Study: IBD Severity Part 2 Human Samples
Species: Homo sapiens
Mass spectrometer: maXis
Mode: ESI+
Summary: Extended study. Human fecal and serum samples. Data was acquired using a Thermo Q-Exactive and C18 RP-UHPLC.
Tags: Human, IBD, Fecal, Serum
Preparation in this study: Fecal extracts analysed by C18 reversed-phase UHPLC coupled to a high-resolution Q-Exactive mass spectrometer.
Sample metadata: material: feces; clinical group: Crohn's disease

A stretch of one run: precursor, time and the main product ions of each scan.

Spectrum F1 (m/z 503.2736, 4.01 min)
89.0590 44
133.0846 44
156.0740 11
175.0956 10
177.1137 15
180.1026 20
202.0648 15
303.1698 10
325.8875 10
349.1822 26
378.1433 9
393.2133 17
437.2284 29
477.2309 9
481.2589 21
487.2411 10
501.2586 100
501.5911 60

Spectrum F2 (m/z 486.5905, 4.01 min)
89.0600 100
180.1003 42
199.0935 26
217.0970 41
261.1297 35
305.1588 38
359.1583 80
360.1657 25
361.1375 25
362.1408 23
373.1429 23
375.2023 31
393.2109 50
426.2079 29
437.2386 61
449.2502 23
467.2872 23
483.2617 23

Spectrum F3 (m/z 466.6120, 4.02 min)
89.0610 33
110.0671 12
112.0863 13
124.0758 23
133.0882 11
156.0751 100
177.1144 11
180.1015 25
181.1232 11
193.1208 13
210.1184 18
282.0558 10
301.1268 11
396.2726 11
422.3022 60
423.3005 32
450.3029 11
464.2829 10

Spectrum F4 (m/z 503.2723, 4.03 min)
89.0591 20
124.0741 3
133.0860 6
166.0868 5
177.1119 6
180.1029 3
181.0931 3
261.1304 4
303.1726 5
305.1607 3
393.2082 6
437.2352 9
470.2406 3
481.2624 6
487.3046 3
501.2586 47
501.5960 30
503.2666 100

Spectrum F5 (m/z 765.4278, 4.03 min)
89.0589 59
133.0867 100
134.0900 15
177.1127 87
219.1287 21
221.1391 25
265.1668 19
305.1544 17
331.1378 18
331.1674 19
371.2227 34
415.2522 15
754.4174 23
762.4063 82
762.9147 99
763.3038 18
763.4156 30
763.9092 35

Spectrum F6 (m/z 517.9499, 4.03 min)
87.0427 14
89.0592 42
133.0872 16
177.1152 12
180.1012 13
261.1374 17
262.1054 12
303.1677 12
349.1786 35
393.2109 20
437.2335 29
438.2462 14
481.2650 37
497.2288 11
501.5889 14
513.2026 12
515.9371 100
516.2704 83

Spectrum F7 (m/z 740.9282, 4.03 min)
89.0589 36
133.0853 100
177.1132 58
221.1399 18
243.1242 16
261.1287 16
287.1481 14
305.1536 17
327.2008 15
331.1743 14
349.1870 18
393.2120 17
437.2289 22
463.2574 19
481.2637 22
732.4144 36
732.9100 34
733.4200 16

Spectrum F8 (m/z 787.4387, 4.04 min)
89.0584 4
133.0862 6
177.1128 5
303.1688 3
305.1534 3
331.1715 2
349.1799 4
375.2037 3
393.2061 3
613.3419 3
740.8566 4
776.4430 3
777.4488 3
784.4238 16
784.9301 11
785.4148 7
785.9188 4
787.4319 100

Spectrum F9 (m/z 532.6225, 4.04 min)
89.0576 4
133.0854 5
180.1056 2
251.0826 2
307.1625 2
389.2029 2
437.2349 4
447.2552 3
465.2554 4
481.2636 4
482.2704 3
483.3275 2
499.2329 3
525.2889 3
530.3288 3
530.6086 30
530.9473 21
532.6162 100

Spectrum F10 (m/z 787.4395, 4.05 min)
89.0594 22
133.0846 78
177.1113 38
221.1306 15
283.1755 25
284.1784 14
305.1544 16
349.1837 16
375.2061 21
393.2054 19
459.2744 19
481.2662 19
774.6346 13
776.4445 38
784.4178 100
784.9198 69
785.4164 33
785.9236 20

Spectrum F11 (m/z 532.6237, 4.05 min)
69.0323 4
89.0600 6
133.0862 4
166.0871 6
177.1106 7
243.1321 4
261.1302 6
287.1455 4
349.1809 5
393.2069 5
437.2362 8
465.2544 5
481.2633 10
515.9335 5
530.3508 5
530.6068 33
530.9419 24
532.6159 100

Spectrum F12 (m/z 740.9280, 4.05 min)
87.0443 6
89.0597 36
133.0854 100
155.0686 14
177.1115 45
221.1376 13
239.1551 9
243.1230 12
283.1760 19
287.1504 8
305.1581 6
327.1976 7
357.1919 6
371.2281 11
415.2530 9
551.3125 6
644.0284 9
738.3311 6

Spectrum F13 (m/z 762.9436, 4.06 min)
89.0587 35
133.0851 100
177.1109 34
221.1400 20
305.1584 20
327.1997 18
349.1857 15
375.2096 11
393.2190 21
415.2467 12
481.2666 35
525.2895 12
569.3127 25
644.0021 14
754.4237 39
754.9254 32
755.4458 25
760.3756 12

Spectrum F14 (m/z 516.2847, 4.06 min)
89.0589 62
90.0612 28
124.0788 21
133.0865 63
144.0758 23
166.0883 24
177.1109 40
305.1592 31
347.1588 24
349.1893 31
393.2092 68
398.3443 31
437.2348 100
461.2314 27
462.1752 25
481.2625 92
492.2511 26
513.2714 23

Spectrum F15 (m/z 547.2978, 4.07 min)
99.0429 4
133.0824 6
177.1096 3
261.1222 4
303.1694 4
311.1313 3
349.1864 4
393.2122 5
424.7760 4
437.2294 5
481.2516 8
523.2699 5
525.2886 6
529.2456 4
544.3239 3
545.2867 33
545.6211 16
547.2913 100

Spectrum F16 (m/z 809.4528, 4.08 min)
89.0588 24
133.0872 100
177.1106 19
303.1700 26
371.2206 15
397.2449 17
415.2518 21
463.2611 15
481.2630 19
507.2742 17
644.0127 20
683.4604 15
798.4442 16
806.3484 15
806.4230 93
806.9411 84
807.3754 27
807.4534 30

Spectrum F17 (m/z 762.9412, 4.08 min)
89.0598 55
90.0614 10
133.0853 100
135.0715 12
175.0952 30
177.1127 28
195.1227 16
221.1381 22
239.1455 12
243.1226 10
265.1626 15
287.1478 13
371.2347 14
375.2021 14
437.2368 22
551.3060 10
754.4353 14
754.9302 12

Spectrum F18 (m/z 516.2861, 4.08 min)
89.0592 100
99.0438 13
116.0726 14
133.0856 42
177.1107 25
180.1020 21
199.0961 17
261.1302 11
303.1675 12
305.1537 12
332.1368 15
349.1867 31
393.2114 35
398.3408 17
437.2361 41
459.2080 12
462.2630 23
481.2604 33

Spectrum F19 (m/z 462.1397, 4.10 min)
98.0960 19
174.0542 3
301.0875 100
302.0904 17
303.0842 59
304.0894 6

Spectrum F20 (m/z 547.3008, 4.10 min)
89.0589 34
133.0857 34
166.0862 11
177.1110 24
180.1021 10
287.1459 9
305.1607 14
349.1845 13
393.2094 12
419.2387 8
440.1669 8
481.2551 16
525.2886 17
536.2654 9
545.2864 100
545.3453 14
545.4922 9
545.6170 82

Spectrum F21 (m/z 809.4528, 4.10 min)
89.0586 31
131.0722 32
133.0852 82
177.1132 67
265.1599 23
303.1744 27
329.2077 18
393.2109 18
419.2301 22
481.2568 18
643.9966 30
798.4504 23
798.9413 23
799.4445 21
806.4317 100
806.9516 74
807.4498 73
807.9309 19

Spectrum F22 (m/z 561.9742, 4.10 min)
89.0592 10
133.0847 8
177.1127 6
303.1657 7
349.1872 8
393.2079 5
437.2332 6
481.2582 9
483.2517 4
497.2306 5
517.9346 6
528.1328 5
545.2859 6
559.3084 10
559.9641 39
560.1223 4
560.2778 13
561.9675 100

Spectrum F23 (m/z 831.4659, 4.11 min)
131.0667 3
133.0874 4
177.1112 10
180.1036 13
265.1692 4
266.1723 4
283.1804 3
303.1696 100
304.1727 16
305.1668 3
309.1963 3
403.0930 3
404.0989 5
528.1802 40
529.1837 15
530.1791 5
828.4272 4
828.9593 9

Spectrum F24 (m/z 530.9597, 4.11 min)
73.0299 13
87.0441 17
89.0592 55
107.0715 14
124.0775 12
133.0857 100
177.1108 27
180.1005 17
261.1304 22
349.1886 24
354.1357 12
391.1978 15
403.1007 17
435.2289 13
437.2334 30
481.2629 22
525.2961 29
529.2692 14

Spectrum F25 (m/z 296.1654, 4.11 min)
80.0491 7
81.0634 9
93.0710 7
96.0804 32
110.0594 38
124.0749 100
125.0832 49
126.0540 7
126.0905 16
164.0698 35
180.1014 16
211.1245 19
225.1410 10
226.1459 19
270.1366 11
271.1447 15
276.8935 7
285.1598 60

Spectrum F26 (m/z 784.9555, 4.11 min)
87.0423 15
89.0584 45
133.0858 100
177.1121 66
221.1377 27
265.1705 15
283.1749 17
287.1534 14
303.1744 14
327.2059 25
331.1769 19
371.2248 15
415.2561 13
419.2297 23
463.2534 15
525.2747 13
750.1837 13
776.9420 22

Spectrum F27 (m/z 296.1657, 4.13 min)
96.0792 12
110.0594 44
124.0751 100
125.0823 59
126.0873 11
136.0739 11
164.0692 34
180.1009 21
204.1144 6
211.1254 17
212.1294 10
225.1366 13
269.1281 11
282.1347 8
283.1436 11
284.1523 6
285.1602 59
286.1610 11

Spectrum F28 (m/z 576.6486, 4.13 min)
87.0452 5
89.0593 10
133.0841 6
144.0754 13
177.1107 6
324.1450 4
349.1755 7
373.1707 5
393.2095 6
463.0921 5
481.2641 11
524.3091 4
525.2828 8
552.1671 5
567.2811 5
574.6364 39
574.9748 13
576.6429 100

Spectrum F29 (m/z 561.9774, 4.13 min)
89.0579 14
133.0855 22
177.1094 24
305.1556 15
306.1570 10
349.1828 16
393.2068 19
433.2184 11
437.2411 15
481.2583 18
501.1209 12
525.2891 16
552.9394 11
559.2232 12
559.3266 25
559.9609 100
560.1992 11
560.2930 61

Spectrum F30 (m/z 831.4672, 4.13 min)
89.0585 7
133.0868 17
177.1122 10
180.1011 11
303.1702 100
304.1747 18
371.2253 4
403.1022 6
437.2347 5
528.1792 52
529.1822 12
530.1766 4
591.3234 5
644.0168 4
828.4436 12
828.9561 18
829.9662 5
831.4588 78

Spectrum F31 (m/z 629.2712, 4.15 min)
124.0787 9
343.1677 31
344.1699 14
381.1125 34
382.1150 17
399.1245 47
400.1283 28
401.1324 14
462.2038 7
505.1982 16
506.1974 92
507.2034 33
524.2054 25
591.3174 15
592.3280 9
613.2900 8
622.0261 32
629.2659 100

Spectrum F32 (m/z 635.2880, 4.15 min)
343.1646 46
344.1807 7
345.1583 6
365.1456 13
387.1280 100
388.1294 13
389.1488 24
466.2287 8
468.2235 12
469.2285 9
512.2132 56
513.2166 16
591.3217 14
613.3101 8
614.2948 8
615.2958 7
616.2895 6
635.2839 92

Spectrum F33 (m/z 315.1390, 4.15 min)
81.0687 7
83.0588 6
96.0810 6
110.0597 45
124.0758 82
125.0830 100
126.0915 52
145.0964 6
171.1169 9
180.8803 5
197.1390 9
206.0463 8
237.0568 7
244.0552 5
262.1019 6
300.1956 6
304.0847 6
315.1420 6

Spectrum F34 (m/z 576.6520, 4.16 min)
87.0433 12
89.0584 40
133.0865 25
188.1010 13
201.1193 18
303.1710 16
305.1544 29
324.1453 14
375.2028 12
437.2379 38
447.0491 17
479.2523 12
481.2624 13
486.1728 15
569.3123 23
573.3142 12
574.6396 100
574.9698 72

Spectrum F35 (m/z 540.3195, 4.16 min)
89.0578 17
90.0664 6
133.0850 27
148.0610 17
177.1127 13
221.1426 8
227.1417 7
319.2448 9
337.2546 58
338.2560 20
371.2289 7
484.3065 100
485.3064 24
486.3082 6
502.3137 27
503.3202 6
520.3193 13
538.2555 6

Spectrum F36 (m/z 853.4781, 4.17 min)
89.0606 6
133.0835 5
188.1008 4
425.0735 6
550.1620 26
551.1592 10
585.7081 5
752.3463 5
842.4760 7
843.4960 6
850.2791 5
850.4634 7
850.9750 19
851.3011 4
851.4163 5
851.4979 6
851.9575 5
853.4697 100

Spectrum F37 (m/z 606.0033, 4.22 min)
89.0581 17
133.0853 35
166.0908 10
303.1693 36
315.1391 9
331.1721 7
349.1844 7
464.2175 7
466.8110 7
481.2426 8
482.2176 8
525.2915 9
569.3134 20
587.2866 12
603.2792 11
603.9898 42
604.3198 57
605.9971 100

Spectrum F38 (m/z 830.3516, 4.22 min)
180.1029 36
301.1600 3
303.1706 100
304.1770 15
327.1025 4
403.0929 6
464.1449 3
528.1863 12
529.1812 10
648.0027 4
725.0503 4
827.2964 5

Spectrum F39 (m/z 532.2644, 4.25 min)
156.0776 6
445.2260 18
446.2315 6
463.2370 33
464.2373 7
481.2474 100
482.2512 35
483.2507 5
509.2397 4
530.3548 5

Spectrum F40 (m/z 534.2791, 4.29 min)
393.2109 13
411.2201 47
412.2273 13
429.2308 66
430.2359 20
447.2421 100
448.2460 23
463.2365 8
465.2516 72
466.2567 23
467.2495 7
481.2444 20
483.2630 72
483.3502 11
484.2639 18
493.2464 10
501.3692 14
511.2571 21

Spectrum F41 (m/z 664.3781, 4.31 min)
180.1036 15
207.1137 16
231.1124 29
232.1187 16
249.1240 100
250.1285 19
303.1715 31
315.1722 34
343.1637 48
344.1686 19
356.1979 29
396.1976 19
397.1943 33
398.2065 37
469.2559 13
504.2516 24
521.2731 44
591.3224 24

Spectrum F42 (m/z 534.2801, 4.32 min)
84.0796 17
129.1014 21
130.0874 17
147.1140 25
337.2545 31
411.2243 31
429.2325 94
430.2313 19
447.2402 100
448.2415 22
465.2519 66
481.2457 21
483.2662 50
483.3592 59
484.2668 25
501.3679 51
511.2582 16
519.3803 36

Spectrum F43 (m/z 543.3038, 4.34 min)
110.0717 5
180.0981 12
271.1440 25
272.1503 12
295.1440 5
297.1596 33
298.1647 38
342.8452 5
404.1957 19
405.2060 12
418.2142 37
419.2217 100
420.2260 46
421.2382 40
422.1794 5
422.2404 12
527.3356 6
543.2994 21

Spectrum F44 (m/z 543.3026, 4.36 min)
136.0759 4
180.1074 4
213.0840 5
271.1451 36
272.1445 6
297.1590 15
298.1665 23
329.0135 3
403.1799 4
404.1954 37
405.2054 4
418.2130 22
419.2188 100
420.2229 31
421.2361 26
422.2385 9
540.3173 5
543.2949 16

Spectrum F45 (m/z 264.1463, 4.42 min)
95.0856 26
105.0705 22
107.0847 20
131.0849 11
133.1008 15
145.0997 15
147.1152 19
171.1187 14
176.0782 11
195.0889 17
196.0983 23
197.1349 11
205.1045 36
214.1110 42
215.0619 12
223.1174 100
232.1219 33
241.1273 12

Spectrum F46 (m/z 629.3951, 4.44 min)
325.2515 5
335.2357 4
353.2480 27
354.2505 6
371.2574 14
389.2670 27
390.2713 9
407.2797 14
408.2568 4
417.2466 16
417.7492 7
418.2470 5
426.2534 100
426.7556 65
427.2565 20
428.2462 4
435.2689 4
629.3889 73

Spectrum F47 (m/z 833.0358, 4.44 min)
407.2796 5
429.2615 100
430.2647 20
629.3878 10
629.8903 9
630.3904 4

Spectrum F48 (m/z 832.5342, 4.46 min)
407.2801 5
427.2448 100
428.2480 19
429.2617 90
430.2636 21
431.2663 4
628.3785 4

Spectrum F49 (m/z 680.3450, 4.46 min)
124.0756 11
166.0857 11
192.1015 100
193.1039 14
204.1025 42
264.0843 16
291.1695 17
301.1541 74
302.1581 11
317.1872 32
327.1722 19
343.1640 31
389.1711 43
429.1662 16
492.2505 47
493.2501 10
536.2394 16
554.2480 33

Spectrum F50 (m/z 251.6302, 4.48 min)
121.0038 5
123.1163 8
131.0853 6
133.0976 5
134.0445 22
135.0540 5
139.0045 4
147.0785 4
152.0595 9
153.0216 4
165.0241 15
182.0497 100
183.0470 5
194.0518 16
199.1471 5
213.1041 6
223.1142 6
250.1118 4

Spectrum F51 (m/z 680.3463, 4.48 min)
192.1019 100
193.1042 13
204.1014 29
264.0883 19
291.1698 14
301.1528 50
302.1589 8
317.1852 15
327.1705 11
343.1644 18
357.1823 8
389.1706 47
429.1689 17
430.1679 11
492.2480 32
493.2526 17
536.2426 13
554.2482 20

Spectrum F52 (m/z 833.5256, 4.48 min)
427.2458 100
428.2465 23
429.2602 43
430.2615 11
431.2695 3
445.2583 4

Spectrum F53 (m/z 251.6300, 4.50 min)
134.0469 14
135.0488 7
165.0201 16
169.0667 9
182.0488 100
183.0529 15
194.0524 10
204.1016 8
208.1093 9
211.1451 5
240.1292 6

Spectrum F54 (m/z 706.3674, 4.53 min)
313.1517 6
365.1401 4
378.1720 3
456.2437 5
456.8090 3
458.2087 100
459.2116 24
460.2184 4
467.2391 4
496.0231 4
582.2803 16
583.2960 4
644.0123 8
704.4064 3
706.3600 70

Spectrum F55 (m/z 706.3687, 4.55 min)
301.1563 6
339.1659 8
343.1629 8
347.1174 5
429.2606 6
445.2260 6
458.2069 100
459.2059 22
463.2396 5
481.2480 6
546.2106 6
582.2697 7
583.2929 6
591.3286 8
592.3073 7
602.0201 5
644.0091 5
706.3619 81

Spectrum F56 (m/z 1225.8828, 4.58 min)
355.2636 35
356.2666 8
373.2740 100
374.2775 26
375.2813 4
391.2847 38
392.2888 10
781.5618 5
799.5735 20
800.5753 12
801.5786 3
817.5834 67
818.5862 35
819.5905 10

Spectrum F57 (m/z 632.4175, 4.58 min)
337.2557 5
355.2630 100
356.2664 31
357.2711 5
373.2744 48
374.2776 14
391.2828 5
418.2560 4
419.2618 6
427.2597 10
428.2656 6
429.2317 3
447.2413 3
463.2373 4
465.2517 4
632.4117 5

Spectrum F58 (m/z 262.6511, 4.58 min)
91.0547 22
93.0702 35
105.0695 37
130.0457 22
145.0996 37
183.0866 23
196.0915 25
197.1052 28
203.1007 22
206.1151 26
214.1121 30
215.1185 37
223.1161 32
224.1240 100
232.1209 24
233.0846 26
233.1314 45
251.0943 23

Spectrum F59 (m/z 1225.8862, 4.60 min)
355.2628 33
356.2665 9
373.2742 100
374.2778 28
375.2802 5
391.2853 40
392.2900 10
409.2963 3
781.5642 6
799.5746 22
800.5780 11
801.5792 4
817.5836 70
818.5862 35
819.5939 11

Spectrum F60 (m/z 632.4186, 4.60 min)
337.2520 5
355.2635 100
356.2673 27
373.2733 41
374.2764 11
391.2865 5
409.2488 6
418.2579 6
418.7559 4
419.7644 4
426.2496 7
427.2614 4
427.7644 5
428.2708 4
443.2383 4
465.2467 4
623.9062 4
632.4117 7

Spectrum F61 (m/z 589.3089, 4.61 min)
299.1392 5
301.1552 4
333.1817 5
346.1914 11
348.2070 23
349.2113 6
392.1978 16
405.2043 7
406.2112 17
407.2159 4
421.2361 19
422.2390 6
447.2163 9
464.2179 100
465.2241 81
466.2299 30
467.2339 6
589.3008 22

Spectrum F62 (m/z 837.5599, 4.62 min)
355.2623 6
427.2666 3
429.2611 100
430.2657 25
431.2761 56
432.2798 15
449.2874 7

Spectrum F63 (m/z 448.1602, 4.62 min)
98.0959 17
148.0753 12
164.0710 12
176.0711 41
188.0028 10
218.1178 25
243.0449 8
285.0921 100
286.0957 19
287.0886 63
288.0923 8
289.0867 6
353.2456 7
355.2644 14
411.2207 15
429.2336 13
445.2278 8
448.1555 35

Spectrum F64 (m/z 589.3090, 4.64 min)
299.1386 5
301.1562 4
333.1837 4
346.1927 10
348.2074 22
349.2112 6
392.1969 14
405.2054 7
406.2126 17
407.2152 5
421.2360 21
422.2396 6
447.2150 8
464.2181 100
465.2245 83
466.2301 29
467.2340 7
589.3028 22

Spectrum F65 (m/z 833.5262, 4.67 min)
427.2456 100
428.2479 24
429.2567 16
430.2575 3
431.2727 4

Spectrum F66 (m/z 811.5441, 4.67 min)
277.0342 4
323.2377 9
351.2339 39
352.2364 13
355.2631 15
369.2428 39
370.2515 11
371.2576 24
373.2729 17
374.2701 7
387.2518 100
388.2549 28
389.2701 18
390.2790 5
405.2630 47
406.2685 17
407.2753 10
408.2788 4

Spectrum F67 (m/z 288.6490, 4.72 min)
115.0538 3
129.0701 26
140.0005 4
158.9763 100
275.0387 14

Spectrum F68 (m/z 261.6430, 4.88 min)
155.0791 13
173.0895 13
175.0286 13
176.0799 16
181.0543 13
182.0936 11
183.0936 11
191.1005 18
196.1010 16
199.0645 12
205.1056 32
213.1018 10
214.1106 58
222.1083 21
223.1162 100
231.1125 22
232.1220 86
241.1249 31

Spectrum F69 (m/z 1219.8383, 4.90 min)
353.2479 18
354.2510 4
371.2574 8
389.2685 47
390.2711 11
405.2639 4
407.2790 63
408.2820 16
795.5427 9
796.5440 4
811.5366 4
813.5519 100
814.5544 57
815.5575 15
816.5578 4

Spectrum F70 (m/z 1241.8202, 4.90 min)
424.3069 3
427.2471 9
429.2619 52
430.2643 14
447.2732 4
629.3895 7
629.8905 5
833.5182 14
834.5198 7
835.5339 100
836.5380 54
837.5397 16

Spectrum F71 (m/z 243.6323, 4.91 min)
95.0846 39
105.0693 36
107.0861 32
119.0856 38
131.0825 28
145.1012 61
147.1171 31
155.0778 39
157.1009 31
169.0732 30
171.0323 30
173.0887 31
183.1159 28
199.1472 38
205.1068 52
214.1102 92
223.1174 100
232.1226 70

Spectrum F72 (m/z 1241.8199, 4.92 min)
427.2459 7
429.2609 54
430.2640 13
629.3871 11
629.8910 7
630.3916 3
833.5171 15
834.5211 8
835.5336 100
836.5375 47
837.5413 16

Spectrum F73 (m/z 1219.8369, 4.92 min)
353.2465 3
389.2690 14
390.2726 4
407.2794 100
408.2829 27
409.2860 4
813.5516 28
814.5542 15
815.5559 4

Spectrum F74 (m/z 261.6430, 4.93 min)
95.0846 19
107.0853 21
172.0832 23
182.0958 22
185.0515 15
185.0835 15
193.0353 19
195.1038 21
196.0993 17
205.1074 23
213.1022 35
214.1114 73
222.1084 30
223.1160 100
231.1143 26
232.1221 55
245.1024 15
255.1776 16
